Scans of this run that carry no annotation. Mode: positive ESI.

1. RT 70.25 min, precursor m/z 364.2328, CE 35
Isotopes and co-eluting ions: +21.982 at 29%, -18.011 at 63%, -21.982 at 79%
(354.7653, 10)
(347.1463, 32)
(346.3419, 100)
(309.2474, 7)
(303.9805, 8)
(265.8039, 6)
(232.0249, 5)
(222.9631, 6)
(220.0969, 7)
(199.9462, 5)
(182.9241, 5)
(170.8340, 7)
(167.0712, 5)
(124.8958, 10)

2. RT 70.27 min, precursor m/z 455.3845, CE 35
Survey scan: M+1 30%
(437.3874, 100)
(409.7053, 33)
(395.2446, 51)
(381.2679, 84)
(367.3361, 24)
(360.9992, 24)
(325.3750, 29)
(307.1745, 57)
(283.1189, 36)
(281.1749, 27)
(267.2075, 37)
(251.2455, 26)
(209.0429, 29)
(180.9822, 38)

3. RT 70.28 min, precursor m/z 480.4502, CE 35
(462.8155, 45)
(462.0939, 100)
(445.2036, 13)
(439.1392, 15)
(423.1902, 32)
(422.0828, 31)
(420.1385, 19)
(382.1377, 20)
(364.6693, 15)
(361.4237, 20)
(337.2497, 16)
(335.1647, 18)
(334.2257, 14)
(266.9812, 14)

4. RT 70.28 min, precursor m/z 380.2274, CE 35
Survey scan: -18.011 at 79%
(377.1579, 7)
(363.1151, 60)
(362.1534, 100)
(344.3201, 19)
(342.2585, 11)
(340.2116, 11)
(334.1003, 9)
(327.3889, 8)
(322.3820, 11)
(318.3567, 7)
(286.3428, 8)
(282.1844, 14)
(196.2534, 7)
(130.8563, 7)

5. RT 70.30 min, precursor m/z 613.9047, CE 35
(596.5635, 14)
(595.4375, 100)
(577.3618, 24)
(567.6044, 11)
(553.4598, 17)
(551.6296, 27)
(539.2756, 14)
(451.4152, 15)
(425.1698, 14)
(383.4523, 19)
(363.2935, 33)
(325.1290, 28)
(307.1269, 20)
(251.1081, 12)

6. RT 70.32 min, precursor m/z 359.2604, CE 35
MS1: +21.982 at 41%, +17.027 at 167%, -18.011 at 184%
(341.3727, 100)
(315.3007, 4)
(313.2592, 12)
(297.2426, 5)
(273.3148, 4)
(271.1264, 15)
(265.2452, 6)
(264.0080, 8)
(253.3074, 4)
(247.2782, 13)
(213.1355, 4)
(211.0872, 4)
(204.2045, 4)
(195.2053, 4)

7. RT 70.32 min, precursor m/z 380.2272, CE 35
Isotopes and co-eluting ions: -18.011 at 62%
(376.4018, 8)
(371.8559, 6)
(363.2740, 93)
(362.0392, 100)
(336.3153, 10)
(323.3714, 8)
(322.3753, 10)
(320.2373, 11)
(282.2323, 7)
(281.2260, 9)
(250.2247, 17)
(242.0453, 8)
(216.9816, 6)
(178.9524, 7)

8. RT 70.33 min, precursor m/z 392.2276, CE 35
(375.2724, 20)
(374.4410, 61)
(350.9207, 36)
(343.0040, 27)
(298.9298, 15)
(279.9854, 46)
(279.0744, 23)
(275.9661, 12)
(211.1110, 16)
(171.0085, 17)
(168.0677, 19)
(166.8636, 52)
(149.9427, 48)
(148.9315, 100)

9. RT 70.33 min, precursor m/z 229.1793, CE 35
(212.2151, 73)
(211.1478, 87)
(210.1262, 14)
(194.1159, 100)
(193.0156, 8)
(176.0870, 61)
(175.0738, 5)
(152.0809, 3)
(147.9892, 3)
(136.0717, 2)
(134.0249, 2)
(110.0982, 2)
(97.0168, 3)
(95.0018, 2)

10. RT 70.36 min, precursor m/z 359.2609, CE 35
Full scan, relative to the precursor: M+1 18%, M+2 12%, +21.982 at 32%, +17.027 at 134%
(345.2188, 4)
(341.2273, 100)
(329.0441, 4)
(323.2688, 4)
(313.1662, 8)
(309.8436, 3)
(298.9691, 7)
(296.1514, 3)
(271.1807, 5)
(267.2530, 3)
(259.2294, 5)
(241.2439, 3)
(215.1689, 3)
(187.1989, 3)

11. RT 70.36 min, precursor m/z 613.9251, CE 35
(596.4594, 82)
(595.3229, 60)
(554.0838, 42)
(553.4116, 100)
(498.0786, 38)
(497.2961, 50)
(492.0200, 68)
(466.4008, 49)
(427.3114, 49)
(409.2845, 86)
(370.3059, 48)
(367.1171, 47)
(309.0698, 40)
(293.2339, 53)

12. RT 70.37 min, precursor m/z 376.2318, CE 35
(359.1685, 100)
(358.2563, 94)
(346.9320, 14)
(341.0627, 55)
(340.3805, 15)
(332.8434, 15)
(327.1652, 24)
(294.7789, 16)
(293.2259, 17)
(291.2722, 13)
(201.9410, 14)
(161.1064, 17)
(113.0162, 29)
(111.0043, 16)

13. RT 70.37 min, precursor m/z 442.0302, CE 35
(425.4776, 24)
(424.2386, 100)
(423.2771, 78)
(409.3010, 23)
(401.3153, 51)
(396.1938, 66)
(383.1129, 42)
(368.9943, 55)
(367.7367, 42)
(341.2341, 19)
(311.0888, 28)
(309.2512, 20)
(297.2877, 25)
(196.9343, 20)

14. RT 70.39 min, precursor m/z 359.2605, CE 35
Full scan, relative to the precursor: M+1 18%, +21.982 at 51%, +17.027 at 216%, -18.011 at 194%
(342.4219, 6)
(341.1718, 100)
(323.2446, 14)
(316.1299, 4)
(313.3423, 3)
(261.1163, 5)
(250.1393, 2)
(247.2745, 2)
(239.0348, 2)
(212.1852, 2)
(205.1662, 2)
(159.1969, 3)
(136.9495, 3)
(122.9462, 4)

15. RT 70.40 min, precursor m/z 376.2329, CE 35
(359.2262, 33)
(356.9818, 21)
(341.0968, 100)
(340.3717, 26)
(335.1381, 13)
(331.9301, 34)
(327.3436, 28)
(313.2946, 16)
(305.9448, 19)
(292.1205, 20)
(237.2253, 17)
(186.9339, 15)
(182.8212, 14)
(181.1607, 17)

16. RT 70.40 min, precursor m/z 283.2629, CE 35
(267.0562, 7)
(265.2191, 100)
(254.9682, 7)
(247.0818, 48)
(207.0642, 6)
(191.1308, 6)
(176.9787, 14)
(162.9952, 6)
(149.0582, 18)
(135.0587, 17)
(123.0626, 10)
(120.9543, 9)
(108.9465, 20)
(94.9930, 28)

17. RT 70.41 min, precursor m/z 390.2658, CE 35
(373.1429, 72)
(372.3358, 100)
(359.3492, 64)
(358.3905, 20)
(354.8652, 51)
(341.1628, 89)
(337.1434, 35)
(332.1907, 20)
(327.6656, 30)
(323.9244, 38)
(281.2055, 21)
(195.1911, 21)
(178.8720, 17)
(149.0449, 19)

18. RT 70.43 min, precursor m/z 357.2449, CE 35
(339.8564, 2)
(339.2509, 100)
(326.0537, 2)
(321.2783, 6)
(297.1530, 4)
(296.2925, 19)
(283.2538, 3)
(263.2260, 2)
(245.1336, 5)
(198.9378, 1)
(185.2386, 2)
(183.0200, 2)
(169.1849, 2)
(156.9564, 2)

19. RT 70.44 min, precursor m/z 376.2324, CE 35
(359.1195, 54)
(358.2215, 100)
(353.0259, 23)
(340.7834, 73)
(325.1331, 24)
(317.1971, 11)
(306.7731, 20)
(293.1091, 11)
(287.3137, 14)
(223.2290, 15)
(182.0354, 10)
(177.1657, 12)
(152.0894, 14)
(151.1104, 12)

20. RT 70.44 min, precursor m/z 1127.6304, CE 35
(976.1830, 68)
(927.9917, 49)
(821.3199, 100)

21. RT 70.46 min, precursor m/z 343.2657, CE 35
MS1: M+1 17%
(326.3003, 1)
(325.2039, 100)
(307.3561, 2)
(282.3046, 3)

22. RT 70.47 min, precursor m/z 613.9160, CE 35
(595.4015, 65)
(578.2363, 63)
(555.4770, 28)
(539.5233, 44)
(474.0770, 31)
(441.0921, 81)
(425.3016, 100)
(409.2131, 32)
(333.1326, 42)
(331.9277, 29)
(309.3712, 33)
(295.3238, 25)
(278.8624, 25)
(253.0629, 32)

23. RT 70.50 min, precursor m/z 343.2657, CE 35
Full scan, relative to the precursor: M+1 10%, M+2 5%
(326.2922, 1)
(325.2280, 100)
(307.2557, 3)
(282.2233, 1)

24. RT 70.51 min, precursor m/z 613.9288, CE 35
(596.3849, 73)
(595.5649, 100)
(525.3381, 40)
(465.3150, 27)
(443.2996, 31)
(425.3895, 26)
(423.4419, 39)
(397.3602, 27)
(326.7212, 20)
(310.9338, 28)
(309.0735, 61)
(237.0138, 18)
(209.0756, 18)
(189.0247, 19)

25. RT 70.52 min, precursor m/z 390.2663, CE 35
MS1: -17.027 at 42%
(373.3581, 21)
(372.4439, 61)
(359.3571, 5)
(358.7080, 12)
(355.0052, 9)
(346.7047, 9)
(345.1201, 6)
(344.1957, 7)
(341.1446, 100)
(311.0644, 5)
(259.2895, 9)
(220.9803, 9)
(168.9043, 10)
(139.0401, 5)

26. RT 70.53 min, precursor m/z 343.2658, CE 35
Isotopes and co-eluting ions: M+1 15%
(325.2025, 100)
(307.2319, 5)
(282.3542, 1)
(247.3072, 2)

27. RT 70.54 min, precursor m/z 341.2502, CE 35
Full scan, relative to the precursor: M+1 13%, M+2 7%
(323.2743, 100)
(305.3101, 2)
(295.1759, 1)
(247.1111, 4)
(223.0761, 1)
(217.1390, 2)
(208.9168, 2)
(175.0017, 1)
(149.0859, 2)
(147.0614, 2)
(134.9698, 3)
(123.0952, 1)
(121.0855, 5)
(109.1011, 3)

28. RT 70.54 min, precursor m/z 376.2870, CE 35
(372.8338, 12)
(367.9493, 15)
(367.2347, 26)
(359.1319, 34)
(358.2939, 100)
(344.9728, 13)
(341.1022, 35)
(331.0687, 14)
(330.3661, 12)
(327.1653, 17)
(320.1612, 15)
(302.3196, 12)
(119.0286, 17)
(114.8942, 19)

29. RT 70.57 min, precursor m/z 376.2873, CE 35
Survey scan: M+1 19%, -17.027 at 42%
(359.2091, 86)
(358.2571, 100)
(344.9565, 14)
(341.3000, 81)
(334.8901, 16)
(283.0995, 11)
(265.2937, 13)
(240.9875, 21)
(207.0031, 18)
(164.1213, 10)
(155.0734, 19)
(152.9959, 21)
(123.0800, 10)
(113.0042, 22)

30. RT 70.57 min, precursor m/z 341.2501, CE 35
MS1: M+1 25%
(323.2651, 100)
(305.3055, 2)
(299.1797, 2)
(247.2840, 4)
(245.1905, 2)
(177.1430, 2)
(169.0498, 2)
(163.1868, 2)
(149.0612, 2)
(147.0461, 3)
(135.0025, 3)
(122.9960, 2)
(121.0064, 2)
(109.0763, 2)

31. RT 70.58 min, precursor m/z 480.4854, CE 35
(463.3806, 73)
(462.7497, 100)
(462.1118, 86)
(450.3753, 17)
(445.3571, 14)
(444.4322, 14)
(434.2578, 22)
(423.4701, 24)
(422.8462, 23)
(421.2486, 18)
(393.7548, 16)
(358.0724, 23)
(323.2663, 19)
(169.8014, 16)

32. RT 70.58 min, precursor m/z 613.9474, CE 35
(595.9333, 100)
(578.3458, 69)
(553.2210, 56)
(523.3642, 59)
(499.3904, 43)
(495.2582, 29)
(483.1572, 48)
(455.2345, 42)
(441.2418, 39)
(439.2222, 32)
(369.2466, 42)
(318.3313, 28)
(282.2403, 33)
(223.9187, 30)

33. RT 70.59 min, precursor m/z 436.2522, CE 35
(419.1048, 40)
(417.9421, 100)
(401.2798, 11)
(396.0232, 5)
(378.4243, 11)
(364.1987, 10)
(311.1730, 6)
(302.1748, 6)
(273.2892, 6)
(227.2415, 10)
(183.0988, 7)
(170.9449, 5)
(154.8155, 5)
(122.9072, 5)

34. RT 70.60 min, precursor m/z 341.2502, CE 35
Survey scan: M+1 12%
(323.2868, 100)
(305.2793, 5)
(299.2306, 2)
(247.2860, 8)
(231.1532, 2)
(187.1682, 1)
(173.1284, 2)
(169.1602, 1)
(161.0167, 2)
(149.0803, 2)
(147.0545, 2)
(135.1204, 2)
(121.0531, 3)
(109.0612, 2)

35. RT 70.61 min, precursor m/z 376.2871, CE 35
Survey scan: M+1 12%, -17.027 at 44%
(359.3130, 100)
(347.8248, 12)
(341.2568, 60)
(334.8658, 60)
(333.2360, 23)
(327.1236, 29)
(313.0054, 35)
(293.2976, 19)
(284.1872, 12)
(248.1881, 15)
(199.1671, 27)
(190.9026, 11)
(141.0589, 13)
(127.0944, 12)

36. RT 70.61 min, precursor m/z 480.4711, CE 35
(463.2953, 100)
(462.3325, 74)
(445.3297, 19)
(444.6546, 49)
(438.5200, 20)
(423.0287, 36)
(421.8098, 16)
(420.2306, 38)
(377.2065, 21)
(366.1694, 16)
(357.2217, 12)
(351.0742, 15)
(194.9976, 21)
(182.8902, 25)

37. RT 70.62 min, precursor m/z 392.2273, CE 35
(375.1232, 10)
(374.1820, 45)
(357.4297, 6)
(356.7242, 9)
(343.2022, 11)
(333.6889, 9)
(332.4128, 9)
(280.1126, 29)
(279.0737, 14)
(166.9717, 30)
(150.0246, 57)
(148.9953, 100)
(137.0305, 13)
(122.9739, 10)

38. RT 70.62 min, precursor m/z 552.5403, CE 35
(543.8508, 11)
(535.3406, 85)
(534.3234, 100)
(521.4102, 11)
(518.6177, 11)
(508.4827, 16)
(490.4785, 13)
(488.2931, 13)
(461.2927, 12)
(379.3506, 16)
(351.0648, 18)
(337.0721, 9)
(277.1739, 16)
(253.0948, 19)

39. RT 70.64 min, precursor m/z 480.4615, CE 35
(463.2776, 100)
(462.3351, 47)
(445.0732, 16)
(436.5132, 9)
(434.5047, 16)
(433.8603, 6)
(421.1810, 7)
(413.4229, 8)
(392.1246, 7)
(379.2646, 13)
(331.2433, 6)
(277.2410, 6)
(207.1351, 7)
(180.0774, 6)

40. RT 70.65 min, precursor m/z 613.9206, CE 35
(595.7101, 100)
(583.5435, 29)
(578.2361, 28)
(568.2955, 62)
(555.4289, 25)
(554.3159, 25)
(553.5634, 42)
(539.3720, 50)
(524.0789, 31)
(439.3317, 26)
(425.3943, 47)
(355.1519, 25)
(340.2234, 30)
(333.2523, 34)

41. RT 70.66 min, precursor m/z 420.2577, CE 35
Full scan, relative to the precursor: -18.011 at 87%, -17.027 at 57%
(402.8255, 100)
(402.1205, 76)
(391.3136, 13)
(388.8541, 15)
(385.1339, 34)
(374.1350, 13)
(371.0384, 21)
(363.1689, 25)
(353.0752, 13)
(348.9459, 15)
(296.7715, 13)
(289.1935, 27)
(275.0930, 11)
(238.9800, 12)

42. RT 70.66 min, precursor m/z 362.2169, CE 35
(344.9369, 100)
(344.0110, 59)
(327.0078, 26)
(326.0228, 31)
(321.1406, 11)
(316.9572, 18)
(312.7910, 10)
(303.1971, 15)
(299.1769, 15)
(296.8219, 8)
(224.1269, 8)
(213.0062, 11)
(197.1200, 9)
(178.8369, 8)

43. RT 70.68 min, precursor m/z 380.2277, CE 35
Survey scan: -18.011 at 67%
(363.1923, 52)
(362.2209, 100)
(361.3508, 15)
(345.0647, 8)
(334.0859, 9)
(324.3065, 15)
(318.3932, 8)
(303.2489, 9)
(301.0857, 8)
(266.0274, 9)
(234.2181, 17)
(204.0069, 7)
(141.0720, 6)
(111.0333, 7)

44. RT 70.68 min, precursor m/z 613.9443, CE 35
(596.4058, 59)
(595.4335, 100)
(553.0470, 32)
(552.4291, 30)
(540.0523, 33)
(539.2778, 74)
(525.0772, 32)
(470.4658, 34)
(424.1403, 35)
(411.1413, 58)
(397.0743, 37)
(393.3765, 50)
(328.1511, 30)
(325.3377, 34)

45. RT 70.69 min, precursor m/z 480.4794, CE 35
(463.2790, 100)
(462.3383, 64)
(445.2209, 12)
(434.0688, 10)
(426.8639, 8)
(423.3597, 16)
(421.3529, 8)
(414.2395, 10)
(392.4237, 23)
(381.3425, 13)
(311.8474, 13)
(308.8843, 12)
(188.9574, 9)
(139.0301, 15)

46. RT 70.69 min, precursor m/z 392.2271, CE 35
(375.0781, 10)
(374.2450, 28)
(357.1023, 5)
(345.9435, 13)
(333.0870, 7)
(280.0887, 26)
(279.0270, 11)
(270.2465, 5)
(169.0291, 9)
(168.0454, 9)
(166.9444, 12)
(151.1852, 4)
(150.0165, 31)
(148.9234, 100)

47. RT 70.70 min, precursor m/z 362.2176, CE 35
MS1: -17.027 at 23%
(345.0898, 100)
(344.2034, 31)
(339.1060, 4)
(331.0687, 11)
(326.7636, 14)
(316.1557, 13)
(305.1083, 5)
(283.3235, 6)
(253.7756, 6)
(211.0349, 7)
(181.1930, 6)
(169.0444, 6)
(126.8676, 6)
(124.9725, 5)

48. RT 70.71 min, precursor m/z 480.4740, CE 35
(463.2420, 92)
(462.3160, 100)
(445.0467, 35)
(434.8734, 10)
(423.1334, 30)
(422.2618, 11)
(420.9196, 9)
(420.3017, 18)
(375.7004, 16)
(351.2023, 19)
(337.1188, 13)
(326.2792, 9)
(202.0961, 9)
(163.1389, 8)

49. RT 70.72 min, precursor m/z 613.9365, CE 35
(596.4157, 87)
(595.3409, 76)
(578.7271, 74)
(555.1143, 43)
(553.3851, 52)
(509.4100, 62)
(483.4708, 71)
(465.3072, 46)
(449.5343, 65)
(409.1144, 54)
(397.1866, 59)
(393.0589, 64)
(369.2944, 87)
(353.2935, 100)

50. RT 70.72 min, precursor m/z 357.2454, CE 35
(340.2896, 5)
(339.2389, 34)
(333.7617, 1)
(321.3553, 4)
(296.3256, 100)
(285.2754, 1)
(255.1795, 1)
(245.2899, 2)

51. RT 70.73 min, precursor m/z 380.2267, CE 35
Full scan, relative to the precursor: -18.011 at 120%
(365.1439, 10)
(363.2204, 45)
(362.2580, 100)
(361.1169, 7)
(344.0197, 7)
(335.1628, 11)
(334.2672, 19)
(322.2056, 6)
(321.1445, 9)
(308.2196, 9)
(266.9896, 5)
(177.1369, 5)
(141.1202, 7)
(120.9907, 6)

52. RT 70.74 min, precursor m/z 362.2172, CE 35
(345.0176, 80)
(344.1870, 100)
(334.0566, 7)
(332.2370, 12)
(326.8589, 26)
(316.0555, 9)
(315.2509, 13)
(313.0339, 12)
(254.9166, 12)
(248.9916, 9)
(245.1322, 7)
(182.2028, 9)
(114.8415, 11)
(110.9272, 9)

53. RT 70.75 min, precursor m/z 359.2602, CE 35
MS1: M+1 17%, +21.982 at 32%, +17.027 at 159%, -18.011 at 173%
(342.2400, 8)
(341.2659, 100)
(328.2375, 3)
(323.2487, 9)
(315.0943, 1)
(312.9976, 3)
(310.0344, 2)
(297.2708, 54)
(265.3181, 4)
(258.9088, 3)
(254.9644, 6)
(251.1699, 4)
(227.1323, 3)
(171.1106, 3)

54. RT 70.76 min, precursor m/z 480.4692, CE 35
(463.2172, 97)
(462.3566, 100)
(449.4856, 11)
(445.0576, 23)
(426.9303, 6)
(417.1581, 8)
(404.3328, 7)
(401.2121, 7)
(392.8427, 35)
(355.2388, 10)
(339.2034, 7)
(236.9265, 15)
(216.2702, 6)
(168.9996, 10)

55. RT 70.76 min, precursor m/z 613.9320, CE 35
(595.7307, 100)
(577.3918, 21)
(554.5462, 27)
(553.3987, 18)
(542.7291, 21)
(539.4254, 19)
(525.6508, 29)
(483.2838, 27)
(441.5042, 27)
(426.4325, 30)
(423.1313, 18)
(352.7505, 30)
(351.2018, 17)
(245.2269, 22)

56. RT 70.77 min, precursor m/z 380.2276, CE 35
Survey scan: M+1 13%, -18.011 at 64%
(363.1406, 35)
(362.1877, 100)
(352.3519, 21)
(338.9683, 25)
(334.1356, 31)
(323.6573, 47)
(322.1481, 16)
(321.2493, 34)
(317.2513, 24)
(303.2755, 13)
(269.9500, 15)
(267.1329, 12)
(266.0283, 12)
(239.2081, 14)

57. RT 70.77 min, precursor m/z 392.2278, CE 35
(375.3090, 13)
(374.3413, 48)
(356.7045, 11)
(355.3809, 5)
(343.2911, 16)
(341.1245, 8)
(329.0683, 5)
(280.0949, 16)
(279.0988, 19)
(259.7755, 7)
(166.8462, 13)
(150.0971, 43)
(149.0293, 100)
(139.1056, 6)

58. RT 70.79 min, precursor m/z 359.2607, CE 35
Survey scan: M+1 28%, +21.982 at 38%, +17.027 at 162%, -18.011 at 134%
(350.2116, 3)
(341.1881, 100)
(323.1139, 6)
(317.7412, 2)
(314.2169, 2)
(313.3291, 4)
(298.1964, 9)
(296.2982, 6)
(292.6935, 2)
(289.9512, 2)
(285.0253, 4)
(247.2894, 5)
(122.0200, 2)
(120.8824, 3)

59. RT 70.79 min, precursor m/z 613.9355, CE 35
(597.0325, 36)
(596.3046, 100)
(595.1317, 60)
(570.6269, 57)
(553.4002, 55)
(515.0311, 38)
(481.5297, 54)
(421.2676, 47)
(378.8880, 38)
(365.7923, 59)
(351.2194, 35)
(345.0854, 62)
(277.2114, 49)
(207.0412, 34)

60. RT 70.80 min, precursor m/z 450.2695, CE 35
(433.2602, 24)
(431.9066, 100)
(419.1544, 22)
(415.0988, 14)
(414.1585, 13)
(404.4810, 41)
(397.2170, 14)
(392.3237, 23)
(385.3123, 13)
(338.3743, 19)
(281.1571, 14)
(216.7933, 13)
(213.1139, 13)
(137.0064, 24)

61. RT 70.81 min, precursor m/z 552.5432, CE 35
(534.8813, 25)
(534.2094, 100)
(516.4474, 25)
(493.1794, 64)
(432.3187, 26)
(420.3414, 32)
(407.1048, 34)
(392.7887, 22)
(364.3687, 29)
(329.2874, 23)
(307.1562, 21)
(256.8878, 26)
(183.0338, 30)
(169.1310, 21)

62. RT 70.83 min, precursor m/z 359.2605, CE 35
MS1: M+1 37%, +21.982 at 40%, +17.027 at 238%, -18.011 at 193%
(341.1966, 100)
(323.8663, 3)
(323.1466, 10)
(315.3723, 4)
(313.2691, 11)
(298.3005, 4)
(297.3592, 23)
(281.2310, 4)
(264.9892, 11)
(255.1981, 5)
(251.2113, 16)
(245.0314, 3)
(231.2386, 3)
(209.2397, 4)

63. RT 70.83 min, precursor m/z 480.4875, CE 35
(477.7484, 19)
(463.3123, 100)
(462.4588, 70)
(435.7750, 13)
(423.2946, 7)
(422.3955, 10)
(420.1075, 22)
(418.8334, 13)
(407.3558, 9)
(392.2841, 8)
(319.2998, 13)
(299.3267, 7)
(225.0856, 7)
(219.0208, 9)

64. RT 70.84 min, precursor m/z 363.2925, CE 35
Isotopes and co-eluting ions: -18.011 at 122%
(351.2246, 4)
(346.3402, 11)
(345.0783, 100)
(327.2390, 20)
(322.0307, 4)
(315.7909, 4)
(305.3639, 7)
(303.3342, 10)
(301.8860, 8)
(291.1592, 10)
(259.7342, 4)
(192.2012, 5)
(191.1310, 4)
(159.9177, 8)

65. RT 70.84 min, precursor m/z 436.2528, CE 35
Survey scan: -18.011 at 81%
(427.1087, 11)
(419.3094, 63)
(418.2949, 100)
(412.7738, 11)
(407.7888, 17)
(401.0002, 17)
(394.7411, 12)
(376.3053, 23)
(351.3668, 17)
(251.2389, 12)
(248.1548, 20)
(198.1006, 10)
(165.0599, 11)
(138.8766, 12)

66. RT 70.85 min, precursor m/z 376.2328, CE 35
(359.3004, 35)
(358.3031, 100)
(345.0135, 19)
(341.4229, 49)
(334.8255, 17)
(327.1975, 14)
(318.3822, 19)
(314.1783, 33)
(313.1949, 24)
(302.2021, 17)
(298.8331, 31)
(293.0159, 18)
(232.9575, 16)
(224.9981, 16)

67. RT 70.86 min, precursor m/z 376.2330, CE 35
(359.2690, 29)
(358.4189, 100)
(341.1635, 27)
(339.8184, 22)
(335.0356, 11)
(334.2094, 23)
(332.0287, 40)
(327.3386, 18)
(319.1137, 36)
(285.0421, 14)
(226.1780, 22)
(155.0671, 11)
(127.0839, 13)
(124.0868, 13)

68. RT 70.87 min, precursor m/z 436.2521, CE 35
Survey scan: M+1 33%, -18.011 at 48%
(419.2597, 64)
(418.4749, 100)
(417.8718, 43)
(399.8722, 10)
(394.0549, 11)
(391.0883, 21)
(390.1847, 11)
(384.8640, 15)
(377.2861, 13)
(348.9547, 10)
(348.3189, 10)
(329.1893, 11)
(308.2641, 16)
(211.1207, 9)

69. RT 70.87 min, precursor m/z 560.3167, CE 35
(542.9886, 49)
(542.0923, 100)
(529.0552, 15)
(525.2938, 30)
(520.2237, 26)
(511.0562, 17)
(500.4891, 20)
(484.7201, 19)
(482.9637, 19)
(370.4171, 24)
(328.8292, 25)
(313.3148, 24)
(281.3503, 18)
(253.1542, 24)

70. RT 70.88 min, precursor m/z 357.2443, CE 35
(339.3497, 100)
(338.6954, 6)
(321.3240, 6)
(308.9624, 1)
(308.1494, 2)
(283.3252, 1)
(263.2314, 1)
(245.1363, 3)
(241.2062, 3)
(209.2226, 3)
(189.2121, 2)
(150.9353, 2)
(147.9156, 2)
(105.0657, 1)

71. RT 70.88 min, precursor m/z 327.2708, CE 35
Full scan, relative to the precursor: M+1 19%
(311.2514, 100)
(297.2052, 10)
(293.2897, 5)
(287.7953, 10)
(283.2399, 6)
(255.2002, 18)
(252.9595, 38)
(250.8884, 21)
(197.1610, 5)
(187.0218, 4)
(183.0165, 8)
(181.1330, 4)
(174.9471, 7)
(113.0772, 4)

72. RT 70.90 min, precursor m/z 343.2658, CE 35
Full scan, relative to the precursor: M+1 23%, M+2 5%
(325.2327, 100)
(307.2243, 4)
(301.1579, 1)
(247.1850, 1)

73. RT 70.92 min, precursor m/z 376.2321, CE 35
(359.1447, 100)
(358.1809, 69)
(354.1450, 7)
(341.1455, 43)
(333.9741, 10)
(299.1611, 12)
(277.0306, 8)
(209.2292, 8)
(203.0581, 7)
(184.8985, 8)
(162.9574, 9)
(161.0897, 9)
(147.1013, 7)
(122.9571, 8)

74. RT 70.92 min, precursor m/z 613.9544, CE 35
(595.6042, 97)
(594.9957, 67)
(581.5788, 90)
(569.3430, 68)
(568.1700, 42)
(553.3140, 100)
(547.4546, 43)
(546.2046, 54)
(484.3583, 46)
(483.3831, 50)
(421.1966, 55)
(312.2744, 66)
(285.2343, 53)
(279.3087, 46)

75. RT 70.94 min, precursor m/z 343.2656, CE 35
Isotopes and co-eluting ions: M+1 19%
(325.2127, 100)
(307.1702, 5)
(122.9606, 1)

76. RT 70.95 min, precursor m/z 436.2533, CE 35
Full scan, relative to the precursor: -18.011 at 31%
(421.3515, 9)
(419.3301, 88)
(418.2910, 100)
(403.8983, 17)
(401.3558, 38)
(400.4137, 20)
(395.2705, 45)
(394.1739, 11)
(377.3773, 16)
(376.1624, 26)
(357.9258, 12)
(263.8737, 11)
(211.2217, 14)
(155.9306, 14)

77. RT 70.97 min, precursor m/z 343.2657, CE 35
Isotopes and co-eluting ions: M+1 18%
(325.2169, 100)
(307.2094, 5)
(269.2061, 1)
(247.2230, 2)

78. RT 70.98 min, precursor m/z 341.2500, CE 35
(323.2060, 100)
(305.2831, 3)
(295.0846, 2)
(247.3036, 4)
(245.2186, 2)
(231.2239, 2)
(208.9787, 2)
(163.1377, 2)
(161.0325, 2)
(149.1393, 2)
(147.0444, 2)
(134.9898, 5)
(121.0292, 3)
(109.0699, 2)

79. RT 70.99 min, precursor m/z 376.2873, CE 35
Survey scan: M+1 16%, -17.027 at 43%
(359.1184, 100)
(358.3200, 67)
(345.2882, 21)
(341.0432, 70)
(334.1729, 17)
(330.7181, 11)
(326.9238, 10)
(322.8829, 11)
(298.9936, 9)
(287.9711, 9)
(242.8693, 12)
(183.1232, 11)
(143.1073, 10)
(122.9952, 19)

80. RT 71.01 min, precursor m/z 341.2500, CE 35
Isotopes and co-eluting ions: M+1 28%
(323.2082, 100)
(305.3148, 4)
(299.3143, 1)
(295.1539, 1)
(245.1783, 2)
(230.9727, 2)
(228.9826, 1)
(175.0892, 1)
(161.1329, 3)
(146.9285, 2)
(135.0789, 3)
(123.1096, 2)
(120.9926, 3)
(109.0696, 2)

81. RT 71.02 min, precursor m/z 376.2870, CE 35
(362.2487, 13)
(359.2397, 57)
(358.2813, 100)
(344.9288, 13)
(341.3329, 23)
(331.2972, 11)
(327.2060, 26)
(314.2908, 10)
(298.9778, 13)
(257.1711, 18)
(224.8815, 16)
(168.9679, 19)
(167.1222, 14)
(157.0943, 20)

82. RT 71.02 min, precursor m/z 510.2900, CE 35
(493.0955, 75)
(492.0612, 100)
(486.9860, 71)
(481.7425, 24)
(475.3747, 35)
(474.7452, 30)
(451.4045, 39)
(447.4714, 34)
(435.0530, 23)
(381.1616, 23)
(352.0680, 34)
(318.1528, 26)
(265.1729, 48)
(165.1934, 24)

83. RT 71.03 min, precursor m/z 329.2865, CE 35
(311.1058, 100)
(294.3049, 5)
(293.1901, 5)
(288.1791, 8)
(283.0000, 11)
(255.1564, 19)
(252.9255, 33)
(250.9559, 22)
(215.0982, 8)
(197.1588, 5)
(182.9556, 7)
(177.0612, 5)
(174.9340, 11)
(136.8618, 5)

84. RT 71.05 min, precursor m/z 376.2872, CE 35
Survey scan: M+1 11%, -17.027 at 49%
(359.0726, 71)
(358.2315, 100)
(347.2891, 17)
(345.1858, 16)
(342.2398, 7)
(341.3576, 33)
(335.0218, 17)
(330.3546, 11)
(326.9926, 29)
(313.1786, 7)
(311.1073, 7)
(266.1269, 13)
(263.1579, 21)
(169.1387, 11)

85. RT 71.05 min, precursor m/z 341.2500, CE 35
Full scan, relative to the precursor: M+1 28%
(323.2567, 100)
(305.1248, 4)
(299.1133, 1)
(247.1299, 6)
(245.2925, 2)
(231.1672, 2)
(216.9670, 1)
(209.1119, 2)
(203.1118, 2)
(175.1675, 2)
(161.1082, 2)
(149.0640, 2)
(135.0553, 3)
(121.0089, 3)

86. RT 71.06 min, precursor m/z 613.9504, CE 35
(595.5139, 100)
(525.3043, 15)
(484.2002, 15)
(483.2208, 32)
(472.9708, 19)
(426.3831, 27)
(425.2720, 22)
(378.9378, 23)
(357.3304, 16)
(353.2835, 28)
(324.7900, 15)
(311.1675, 20)
(309.0321, 27)
(285.0129, 27)

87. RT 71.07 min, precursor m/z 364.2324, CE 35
(355.8687, 9)
(347.2168, 10)
(346.1474, 100)
(329.1816, 7)
(309.9869, 8)
(307.1729, 7)
(305.0658, 17)
(302.0579, 10)
(301.1687, 19)
(252.2833, 9)
(250.2684, 8)
(234.1659, 10)
(122.8967, 14)
(118.8549, 7)

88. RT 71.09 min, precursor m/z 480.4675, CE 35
(463.3485, 24)
(462.4839, 100)
(444.6842, 10)
(438.1427, 9)
(435.5025, 8)
(434.3965, 9)
(428.9852, 14)
(422.3266, 8)
(420.1727, 19)
(392.4625, 12)
(390.2175, 9)
(387.2008, 14)
(277.0112, 8)
(169.1986, 11)

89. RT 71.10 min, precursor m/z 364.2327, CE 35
(355.8111, 33)
(347.2100, 41)
(346.3297, 100)
(328.7443, 49)
(327.7663, 24)
(323.0277, 21)
(288.3553, 18)
(279.2107, 36)
(276.2839, 16)
(273.9638, 26)
(231.2615, 18)
(183.1756, 25)
(169.0735, 23)
(122.9729, 23)

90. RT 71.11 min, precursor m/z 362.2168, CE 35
(352.9597, 11)
(345.2330, 25)
(344.2742, 100)
(330.1636, 9)
(327.1212, 7)
(326.2232, 11)
(315.9688, 7)
(313.0447, 7)
(265.1017, 7)
(169.2012, 13)
(164.1342, 6)
(144.8684, 7)
(123.1091, 9)
(108.8559, 8)

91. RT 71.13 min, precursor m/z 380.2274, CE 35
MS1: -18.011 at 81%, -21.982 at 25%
(363.2812, 50)
(362.3227, 100)
(351.8212, 8)
(346.3307, 7)
(334.2587, 25)
(321.1685, 7)
(320.1058, 13)
(295.3410, 17)
(291.2476, 23)
(267.3054, 8)
(257.7353, 5)
(252.1396, 13)
(223.2389, 6)
(206.1205, 11)

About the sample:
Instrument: LTQ-FT (Thermo Fisher Scientific)
Run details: blank or medium control
Title: LC-MS analysis of parsley
Accession: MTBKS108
